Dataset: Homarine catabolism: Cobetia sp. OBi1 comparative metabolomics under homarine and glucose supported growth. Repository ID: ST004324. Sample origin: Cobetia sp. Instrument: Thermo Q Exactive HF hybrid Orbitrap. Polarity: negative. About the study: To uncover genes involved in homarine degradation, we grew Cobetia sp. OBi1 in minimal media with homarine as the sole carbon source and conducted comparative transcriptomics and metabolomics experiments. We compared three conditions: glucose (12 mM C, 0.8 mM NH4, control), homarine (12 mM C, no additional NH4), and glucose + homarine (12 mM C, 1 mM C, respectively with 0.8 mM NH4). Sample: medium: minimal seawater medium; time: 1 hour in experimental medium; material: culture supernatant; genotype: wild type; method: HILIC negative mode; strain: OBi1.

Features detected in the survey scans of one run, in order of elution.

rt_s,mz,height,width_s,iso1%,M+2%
1256,61.001,3.1e5,40,-,-
1256,185.011,5.8e4,9,-,-
1256,346.879,5.2e4,8,-,-
1257,181.073,8.2e4,35,-,-
1257,153.066,5.9e4,21,-,-
1257,92.013,5.6e4,11,-,-
1259,117.020,1.3e5,17,-,-
1259,192.078,9.0e4,22,-,-
1259,194.057,6.1e4,8,-,-
1260,172.071,7.0e4,32,-,-
1262,111.019,3.6e5,45,-,-
1262,110.043,1.7e5,30,-,-
1262,246.100,7.0e4,6,-,-
1262,111.937,6.6e4,11,-,-
1262,112.003,6.2e4,12,-,-
1262,99.008,6.0e4,63,-,-
1262,124.059,5.9e4,20,-,-
1263,96.045,7.0e4,14,-,-
1263,118.004,5.6e4,4,-,-
1264,93.045,7.4e4,51,-,-
1264,132.039,5.7e4,8,-,-
1265,188.094,8.9e4,51,-,-
1265,206.068,5.6e4,7,-,-
1266,157.909,5.5e4,8,-,-
1266,310.878,5.3e4,14,-,-
1267,414.846,6.0e4,10,-,-
1267,189.042,5.9e4,12,-,-
1268,156.908,2.0e5,21,-,-
1268,61.036,7.7e4,7,-,-
1269,93.018,7.0e4,33,-,-
1269,259.096,5.3e4,10,-,-
1270,246.100,1.0e5,19,-,-
1270,227.563,8.3e4,18,-,-
1270,160.071,8.1e4,33,-,-
1270,68.024,7.9e4,26,-,-
1270,231.089,6.4e4,12,-,-
1270,392.865,5.5e4,7,-,-
1270,186.042,5.2e4,14,-,-
1271,325.185,7.7e4,33,-,-
1272,157.011,1.4e5,17,-,-
